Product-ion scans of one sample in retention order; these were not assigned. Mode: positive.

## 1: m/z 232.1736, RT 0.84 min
strong (>30%): 86.0966 87.0998
medium (5-30%): 232.1739
weak (<5%): 102.0550 186.1685 118.0862

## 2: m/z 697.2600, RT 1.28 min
strong (>30%): 697.2647 453.1955 324.1525
medium (5-30%): 568.2246 679.2541 219.1098 354.1273
weak (<5%): 267.0577 306.1421 225.0848 439.1767 550.2075 294.1435 442.2114 170.0435 138.0815 128.0316 205.9856

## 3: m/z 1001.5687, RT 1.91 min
strong (>30%): 244.1291
medium (5-30%): 504.2454 147.0763 233.1284 674.3512 261.1232 227.1025
weak (<5%): 130.0499 268.1646

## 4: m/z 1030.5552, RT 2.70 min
strong (>30%): 1030.5613 561.3007
medium (5-30%): 1013.5175 375.2385 941.5483 674.3874 432.2595 319.1734 347.1728 515.9080 263.1388 112.8567 330.2727 237.1156 86.0961

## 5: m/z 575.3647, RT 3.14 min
strong (>30%): 575.3608 462.2763
medium (5-30%): 475.7462 365.2242 476.2465 461.2752 475.2446
weak (<5%): 171.1485 364.2215 251.1370 319.2193 252.1397 229.1542 199.1440 318.2140 426.7192 120.0810 217.1336 98.0603 496.5503 474.7422 138.0533 346.2107 338.9950 126.0545

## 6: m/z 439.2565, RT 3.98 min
strong (>30%): 439.2566 347.1943 380.2195
medium (5-30%): 303.0969 288.1559 330.1673
weak (<5%): 379.7896 189.0750

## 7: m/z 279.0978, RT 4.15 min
strong (>30%): 279.0941
medium (5-30%): 219.0570 100.0216 80.9481
weak (<5%): 149.0231 204.0434 180.0486 156.0115 108.0442 165.8262 113.8714 156.8246 78.0285

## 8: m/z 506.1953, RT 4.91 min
strong (>30%): 213.9563 463.1548 445.1434 269.9823 443.1285 226.9405
medium (5-30%): 195.9457 506.1961 309.1500 389.1193 307.1356 461.1364 188.9248 208.9302 387.1021 327.1613 407.1284 170.9139 251.9716
weak (<5%): 486.1716 244.9513 211.9407 432.1609 441.1118 195.0029

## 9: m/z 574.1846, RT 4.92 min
strong (>30%): 528.1785 454.1430 248.9221 273.9529 513.1329
medium (5-30%): 235.9400 276.9170 409.2929 214.0761

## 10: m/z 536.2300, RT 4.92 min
strong (>30%): 447.1819
medium (5-30%): 429.1721 490.2221 210.9681
weak (<5%): 172.9516 228.9783 154.9420 311.1863

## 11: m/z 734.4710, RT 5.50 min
strong (>30%): 734.4716 167.9799
medium (5-30%): 184.0731 124.9372 413.2076 435.1877 185.9902 415.2207 437.2010 478.2331
weak (<5%): 283.2635 301.2103 691.4312 226.0215 142.9487 185.0775 587.9919 463.9453

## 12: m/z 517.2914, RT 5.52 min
strong (>30%): 517.2916 275.1616
medium (5-30%): 267.1357 273.1463 413.4864 177.8367 235.7907 138.9345
weak (<5%): 131.1282 153.0468

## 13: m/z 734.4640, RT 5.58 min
strong (>30%): 734.4712 167.9796
medium (5-30%): 184.0736 413.2060 478.2296 124.9376 435.1864 185.9904
weak (<5%): 185.0758 301.2115 226.0204 691.4273 437.2098 415.2223 299.1935 387.7083 388.2590 402.9342 85.1083

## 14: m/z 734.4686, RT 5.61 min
strong (>30%): 734.4707 167.9796
medium (5-30%): 413.2054 184.0735 124.9377 478.2283 185.9889 435.1882 415.2231
weak (<5%): 176.9925 226.0230 691.4301 301.2105 142.9485 185.0762 86.0963 299.1963 437.2042 135.0389 115.9673 222.7699 158.9281

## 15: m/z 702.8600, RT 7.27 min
strong (>30%): 226.9517 158.9643 90.9768
medium (5-30%): 362.9272 227.2007
weak (<5%): 294.9381 430.9124

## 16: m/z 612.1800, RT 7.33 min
strong (>30%): 357.0684 91.0574 355.0715 285.0090 299.0613 239.0961 356.0707 301.0603
medium (5-30%): 287.0079 167.0556 420.9946 286.0094 240.0967 241.0921 221.0849 346.9756 373.0829 268.9771 300.0633 480.6748 149.0446
weak (<5%): 270.9765 93.0543 76.0021

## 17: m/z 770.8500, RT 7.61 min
strong (>30%): 226.9516 158.9641 90.9766
medium (5-30%): 362.9259 430.9143
weak (<5%): 330.8053 306.0155 98.0096 294.9365 641.4767 587.3704 469.0316 342.9409 111.0970

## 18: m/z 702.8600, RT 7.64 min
strong (>30%): 226.9516 158.9641 90.9767
medium (5-30%): 362.9261 430.9144 561.4881 294.9389
weak (<5%): 227.2013

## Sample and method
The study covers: Pseudomonas, Bacillus
Mass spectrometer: Q Exactive
Study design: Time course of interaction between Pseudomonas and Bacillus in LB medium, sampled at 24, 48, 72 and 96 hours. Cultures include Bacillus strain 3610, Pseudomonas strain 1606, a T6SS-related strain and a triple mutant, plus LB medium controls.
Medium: LB
Time: 24 hours
Title: Pseud Bac timecourse
